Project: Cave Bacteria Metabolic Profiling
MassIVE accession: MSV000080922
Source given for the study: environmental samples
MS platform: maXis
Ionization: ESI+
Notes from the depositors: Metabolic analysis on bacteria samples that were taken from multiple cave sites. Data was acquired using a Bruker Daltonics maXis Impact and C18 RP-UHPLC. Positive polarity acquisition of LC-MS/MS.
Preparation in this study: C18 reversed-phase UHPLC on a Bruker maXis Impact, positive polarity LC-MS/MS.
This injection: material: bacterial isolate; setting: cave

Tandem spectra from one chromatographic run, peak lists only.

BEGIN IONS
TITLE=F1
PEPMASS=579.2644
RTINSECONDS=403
87.046 109
95.085 114
96.088 106
97.084 98
98.985 106
111.119 90
126.091 110
136.057 103
137.135 95
155.009 398
156.111 95
193.082 118
194.127 104
211.057 92
213.042 101
217.006 101
224.162 92
233.185 107
234.977 378
283.074 104
290.205 93
291.002 226
291.174 95
293.208 624
303.112 92
305.011 100
309.009 146
311.221 98
325.269 100
327.289 999
328.293 255
329.319 93
333.207 114
339.237 134
462.287 104
559.383 92
END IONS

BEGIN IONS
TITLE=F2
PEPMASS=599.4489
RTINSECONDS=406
90.982 105
123.114 136
128.068 71
161.095 71
178.049 77
195.041 72
196.057 71
210.113 75
226.041 74
237.047 71
246.177 70
274.973 102
290.175 84
310.172 90
311.217 999
312.181 71
312.221 376
313.222 104
315.185 87
323.164 84
327.192 104
327.293 124
339.138 75
343.220 72
345.201 115
349.002 115
353.303 83
360.015 74
361.234 87
398.992 78
406.888 72
414.133 71
438.197 72
491.995 83
503.280 71
553.312 77
END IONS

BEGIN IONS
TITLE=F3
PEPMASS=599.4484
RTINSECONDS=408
95.083 62
142.943 45
158.184 47
173.074 48
175.117 53
211.137 69
213.106 61
214.880 46
216.872 46
240.142 52
256.963 48
270.198 45
274.967 71
276.825 47
282.216 52
287.051 53
289.184 46
291.110 49
303.035 46
309.174 53
309.239 85
310.241 45
311.220 999
312.221 206
322.052 47
341.676 115
345.201 52
417.688 57
439.396 53
462.146 48
463.223 47
470.249 50
523.319 48
533.242 49
558.014 56
597.375 53
END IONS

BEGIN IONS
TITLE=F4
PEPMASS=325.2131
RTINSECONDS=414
59.991 103
97.104 153
98.975 100
101.107 141
105.072 121
115.039 128
121.948 98
131.086 126
137.100 112
148.088 114
149.135 100
151.117 118
155.067 114
159.117 148
163.112 93
168.100 137
176.118 98
182.082 93
189.163 107
193.098 98
194.108 94
198.881 103
203.026 96
207.053 134
213.074 93
229.054 103
231.065 119
246.114 105
257.267 102
260.095 130
264.100 110
268.847 93
281.198 130
285.269 98
313.058 98
325.211 999
END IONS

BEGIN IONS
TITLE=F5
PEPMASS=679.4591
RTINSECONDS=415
140.067 72
204.021 86
213.126 79
243.151 81
244.144 70
247.163 69
252.072 77
253.130 69
263.148 82
283.077 79
288.261 72
295.132 92
331.194 67
337.108 76
339.194 87
351.292 73
361.203 76
365.140 251
367.132 97
371.166 105
379.208 76
391.188 76
393.129 69
417.112 83
420.190 69
432.221 77
437.186 67
438.830 73
446.861 72
450.220 79
455.245 67
505.136 77
542.244 73
543.252 68
585.284 74
679.457 999
END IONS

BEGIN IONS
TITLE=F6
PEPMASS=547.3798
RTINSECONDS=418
82.943 23
85.051 31
86.097 42
90.063 21
99.043 21
101.087 30
110.069 21
130.053 26
132.103 22
138.049 41
168.068 24
169.070 31
186.075 23
201.974 22
204.092 27
231.159 23
234.145 24
263.158 23
282.249 24
287.058 21
290.991 21
293.207 25
312.243 21
319.233 24
320.093 24
321.035 22
325.223 24
339.189 25
370.293 30
385.146 26
464.683 22
494.013 24
494.736 22
541.217 22
543.231 24
547.380 999
END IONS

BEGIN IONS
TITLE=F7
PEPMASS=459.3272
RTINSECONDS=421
128.032 22
132.103 25
138.023 22
140.070 19
145.066 25
170.098 19
197.013 25
197.131 20
212.999 19
213.089 19
215.023 21
229.145 19
232.142 22
234.194 19
239.188 20
242.052 22
249.076 28
249.145 20
260.094 22
267.075 20
301.180 20
302.133 20
303.195 20
316.193 23
316.886 19
355.200 21
359.310 27
362.372 19
363.182 23
365.166 21
371.809 19
395.264 21
402.685 21
417.210 22
425.295 26
459.327 999
END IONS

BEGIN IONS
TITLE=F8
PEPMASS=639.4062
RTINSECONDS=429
87.052 33
97.102 35
120.082 24
154.120 25
173.090 25
199.097 23
215.088 25
215.137 24
221.098 24
227.121 34
230.116 31
259.155 35
261.124 24
296.175 24
301.141 37
314.287 23
316.094 33
325.234 34
325.281 23
327.191 29
335.125 30
337.227 31
340.215 28
349.231 23
359.218 45
360.135 25
361.231 28
365.139 35
367.098 24
368.161 23
370.082 26
374.174 27
395.031 24
410.488 29
460.532 25
639.405 999
END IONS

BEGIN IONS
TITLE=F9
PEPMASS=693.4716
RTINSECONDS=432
89.062 87
90.071 99
97.102 102
107.086 77
110.105 70
120.067 84
167.117 69
205.084 74
222.113 87
223.128 75
237.229 94
239.132 75
297.240 91
321.231 77
329.727 92
334.028 72
339.178 72
345.234 81
367.250 95
369.906 71
370.155 90
376.152 71
412.294 72
431.701 74
439.771 71
444.083 71
449.183 91
549.481 265
549.549 97
550.493 194
551.500 160
591.184 71
602.026 109
649.985 77
689.921 77
693.475 999
END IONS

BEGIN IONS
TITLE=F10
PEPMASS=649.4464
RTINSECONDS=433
126.060 53
129.102 56
133.103 59
164.930 73
175.030 54
186.130 87
187.140 54
189.106 73
220.989 54
241.144 66
258.145 57
276.124 58
279.138 55
298.839 58
299.076 63
319.230 57
320.932 55
325.244 79
327.226 59
333.190 59
345.200 54
345.237 84
346.232 54
348.302 55
350.232 89
385.186 55
440.196 54
456.199 58
494.255 56
521.197 71
528.109 64
552.774 56
617.398 59
622.017 57
647.190 54
649.448 999
END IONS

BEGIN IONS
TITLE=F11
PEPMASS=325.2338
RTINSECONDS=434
95.084 785
98.967 572
107.091 999
109.098 729
112.085 729
122.064 718
122.103 617
133.098 707
135.057 909
135.118 606
139.074 550
145.125 617
161.115 561
168.087 539
170.882 583
174.130 539
178.171 887
181.117 718
186.144 561
187.108 707
197.138 662
199.140 651
203.176 572
218.200 651
230.199 685
244.129 550
252.002 595
253.076 550
264.229 572
271.251 640
277.120 595
284.313 640
285.284 561
293.159 640
305.240 674
323.258 595
END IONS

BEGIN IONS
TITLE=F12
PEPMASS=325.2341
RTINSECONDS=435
83.093 598
105.046 606
121.102 551
122.112 614
123.125 637
125.098 503
134.018 488
135.112 999
139.072 464
139.114 559
140.074 401
147.018 551
151.149 393
158.057 464
163.150 574
174.140 393
177.164 464
184.121 393
187.069 385
189.122 409
205.161 409
205.189 850
211.152 425
223.211 401
228.222 511
239.169 472
239.252 409
243.886 448
247.197 433
253.206 511
277.272 401
281.151 456
281.181 425
307.292 480
310.303 378
323.254 417
END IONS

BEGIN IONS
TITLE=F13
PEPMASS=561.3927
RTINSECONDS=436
104.056 97
110.078 61
117.985 67
158.082 76
164.932 69
175.122 78
193.143 63
209.195 68
213.103 62
221.090 55
231.077 75
261.111 87
263.141 60
264.142 57
265.141 66
285.141 70
287.169 65
288.143 58
293.165 61
293.207 169
323.245 103
332.229 56
342.142 61
349.253 67
353.172 57
360.194 128
369.157 64
421.238 62
423.100 68
443.137 65
451.081 62
479.819 68
517.259 56
520.771 73
545.391 60
561.398 999
END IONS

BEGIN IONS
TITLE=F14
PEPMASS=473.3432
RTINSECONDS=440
98.971 112
129.104 98
131.002 86
158.096 116
168.920 91
169.047 78
169.080 112
170.043 119
177.011 81
185.160 86
192.108 109
195.945 90
210.174 78
211.152 93
217.815 78
229.066 93
229.997 79
247.213 85
251.148 105
255.091 98
257.028 79
281.204 88
285.165 85
299.244 78
315.108 91
321.733 93
331.121 91
337.189 95
343.217 90
355.855 86
387.149 81
388.030 90
395.113 83
422.683 88
471.141 104
473.345 999
END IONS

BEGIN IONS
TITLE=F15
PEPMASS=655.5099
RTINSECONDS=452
133.084 158
149.098 52
177.110 94
195.126 53
210.087 53
233.060 57
237.099 51
244.132 57
271.071 51
286.223 53
293.857 54
298.248 58
299.254 79
304.257 168
312.208 52
321.229 95
325.220 61
327.228 499
328.231 69
329.241 72
333.706 65
334.181 105
335.222 50
337.174 51
337.230 55
339.249 999
340.253 317
341.209 170
343.218 66
350.262 145
351.256 115
352.264 59
355.216 72
379.208 52
411.266 89
459.272 64
END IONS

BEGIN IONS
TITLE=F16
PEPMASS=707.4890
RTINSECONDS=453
87.055 29
95.084 21
109.104 25
116.076 22
120.078 23
133.087 40
150.134 21
164.070 21
182.954 23
205.101 21
215.136 22
237.923 21
249.107 23
287.243 21
317.282 21
321.238 42
323.258 23
327.228 38
343.223 24
344.223 34
345.235 21
354.211 24
381.267 30
393.258 71
409.250 50
409.298 25
410.261 37
411.269 45
412.280 44
438.305 23
504.303 21
563.501 76
564.497 122
645.968 22
705.731 25
707.488 999
END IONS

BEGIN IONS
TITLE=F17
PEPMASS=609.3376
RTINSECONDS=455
82.947 16
132.085 14
183.108 13
197.127 15
199.128 19
207.096 14
234.980 15
237.154 15
258.177 16
264.165 18
281.998 15
285.148 14
288.217 17
291.230 20
293.174 15
293.205 30
308.241 15
309.208 20
311.130 18
313.212 15
314.223 16
321.233 26
323.140 14
327.227 108
328.230 46
329.235 18
339.249 27
348.922 15
353.172 14
373.196 20
418.135 15
460.199 16
516.954 14
564.359 14
607.378 15
609.338 999
END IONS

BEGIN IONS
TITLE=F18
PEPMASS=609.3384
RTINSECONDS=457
139.053 81
154.970 54
174.022 55
178.054 53
227.175 52
246.074 67
246.957 71
248.130 58
249.111 63
256.118 59
265.109 57
269.124 59
274.828 60
277.086 61
287.337 69
291.187 80
291.229 68
293.175 59
293.205 235
293.245 59
297.171 55
309.205 77
327.155 63
327.225 274
328.225 57
329.234 78
340.253 85
351.247 101
370.128 58
473.102 67
474.261 54
482.229 54
493.239 57
509.376 58
607.341 84
609.337 999
END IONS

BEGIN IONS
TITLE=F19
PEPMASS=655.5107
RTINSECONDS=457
327.229 76
337.269 218
338.276 36
339.187 32
339.249 999
340.251 216
341.251 40
END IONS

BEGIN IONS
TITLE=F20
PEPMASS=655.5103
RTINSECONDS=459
259.167 59
327.228 126
328.238 56
337.175 31
337.235 35
337.269 419
338.272 99
339.251 999
340.251 194
341.213 32
343.220 41
351.249 39
355.215 38
END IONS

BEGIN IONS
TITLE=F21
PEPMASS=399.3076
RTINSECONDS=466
86.027 104
115.960 132
120.085 126
123.118 101
133.060 89
135.110 86
138.056 99
149.026 89
151.076 99
151.148 122
183.953 83
185.932 96
188.980 92
203.148 92
206.069 90
209.943 90
217.077 90
230.151 89
233.140 101
257.159 85
273.206 102
274.229 83
276.240 86
290.927 102
299.197 126
307.167 107
309.947 87
313.942 93
315.928 101
329.978 114
333.241 89
337.230 92
350.938 104
372.089 86
380.202 127
399.306 999
END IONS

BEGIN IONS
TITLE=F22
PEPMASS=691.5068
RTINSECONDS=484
95.089 39
109.100 33
123.039 31
135.117 43
178.075 32
190.105 35
221.222 31
237.218 43
239.241 45
280.263 37
288.947 30
305.243 104
306.253 38
311.256 42
314.283 31
325.223 38
326.213 41
339.255 31
349.272 49
351.249 999
352.252 301
353.264 60
363.102 32
363.248 336
364.254 70
365.135 54
392.337 31
549.487 366
550.484 227
551.500 129
552.505 55
END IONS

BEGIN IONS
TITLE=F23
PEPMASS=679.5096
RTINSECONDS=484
305.244 116
306.248 39
349.271 71
350.270 55
351.249 999
352.251 212
353.260 51
677.473 43
END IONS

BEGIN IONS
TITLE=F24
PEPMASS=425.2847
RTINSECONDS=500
85.031 156
105.068 170
109.103 125
113.921 117
120.979 144
127.111 234
135.048 123
145.015 123
145.068 113
145.101 115
159.118 135
160.984 158
161.133 123
167.076 140
172.964 121
176.987 121
177.135 107
185.006 111
191.145 111
197.130 123
201.164 127
211.074 119
220.056 174
220.216 119
229.121 123
263.129 117
291.137 117
310.136 115
347.284 111
381.238 150
383.221 125
392.196 129
393.322 117
400.279 113
423.268 207
425.286 999
END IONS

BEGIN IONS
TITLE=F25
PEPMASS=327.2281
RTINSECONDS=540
105.068 104
109.101 60
116.973 55
121.019 53
123.113 102
134.098 64
149.103 75
153.167 60
162.078 52
167.093 52
167.857 60
168.063 62
169.104 51
171.117 85
177.124 105
180.174 59
185.163 61
186.111 52
186.135 66
197.887 65
198.055 56
213.164 52
217.888 54
220.871 53
222.857 59
251.179 64
255.250 57
269.163 53
283.081 66
285.287 77
293.819 65
310.114 68
310.310 56
325.137 57
325.212 86
327.228 999
END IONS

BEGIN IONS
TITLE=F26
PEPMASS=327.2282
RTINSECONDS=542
84.992 52
93.064 70
109.096 77
121.100 87
122.110 65
124.086 74
124.113 54
129.068 82
147.122 55
152.101 65
162.050 76
173.142 59
184.169 60
186.187 54
196.126 55
199.144 81
215.136 56
215.886 58
216.190 54
219.078 97
220.092 66
224.236 80
225.166 82
228.227 70
228.817 79
228.898 74
230.129 76
234.227 69
243.930 69
249.054 64
265.274 55
273.232 70
311.193 64
312.334 53
325.211 122
327.229 999
END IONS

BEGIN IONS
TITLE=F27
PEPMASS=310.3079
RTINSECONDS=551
91.054 113
98.061 86
119.052 118
121.097 72
125.069 77
129.102 80
132.087 75
137.026 83
152.823 73
153.105 69
168.141 104
170.152 116
181.141 76
182.911 86
183.122 98
186.100 108
193.118 114
195.123 77
204.889 92
207.167 70
210.012 76
211.105 76
218.871 159
220.118 86
237.108 69
245.893 97
254.244 73
255.062 69
255.882 82
256.266 120
262.213 110
266.132 92
272.870 92
275.088 89
290.896 88
310.307 999
END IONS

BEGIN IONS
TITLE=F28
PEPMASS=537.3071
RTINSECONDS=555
89.060 64
100.879 44
102.095 66
127.144 52
139.081 45
150.997 44
155.067 48
165.105 45
175.143 43
186.892 43
197.073 46
211.039 46
249.188 52
256.260 130
272.122 74
284.242 47
284.319 48
285.305 43
307.264 52
310.204 63
311.291 83
320.120 45
325.129 49
336.787 48
344.229 43
352.249 49
368.027 44
411.869 55
413.970 59
442.990 52
490.226 45
490.570 53
534.301 54
535.322 54
535.366 70
537.305 999
END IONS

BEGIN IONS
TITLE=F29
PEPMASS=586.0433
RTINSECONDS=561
98.979 88
109.103 119
133.101 81
136.122 140
138.084 84
154.078 87
168.920 105
174.076 93
177.127 98
179.146 122
192.905 82
193.101 81
198.037 84
201.098 117
203.918 82
205.981 107
251.081 102
256.273 79
271.178 79
288.848 84
296.951 119
322.790 102
324.198 81
328.691 99
329.238 87
393.973 162
413.976 130
416.956 113
445.139 81
455.987 146
475.996 145
480.292 85
558.017 999
559.012 195
583.341 85
586.042 359
END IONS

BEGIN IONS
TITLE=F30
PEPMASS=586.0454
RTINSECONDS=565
81.109 109
100.094 106
129.102 114
131.952 99
135.110 118
136.062 92
163.147 111
167.116 92
177.050 102
183.091 116
201.107 123
219.172 106
227.990 97
244.125 118
263.227 106
274.083 133
278.053 102
279.128 118
288.994 96
336.944 96
344.183 99
344.761 106
349.970 97
371.954 178
391.994 92
413.976 147
455.983 266
465.231 97
475.988 166
485.201 101
494.009 113
558.012 999
559.019 330
582.886 97
583.343 106
586.042 372
END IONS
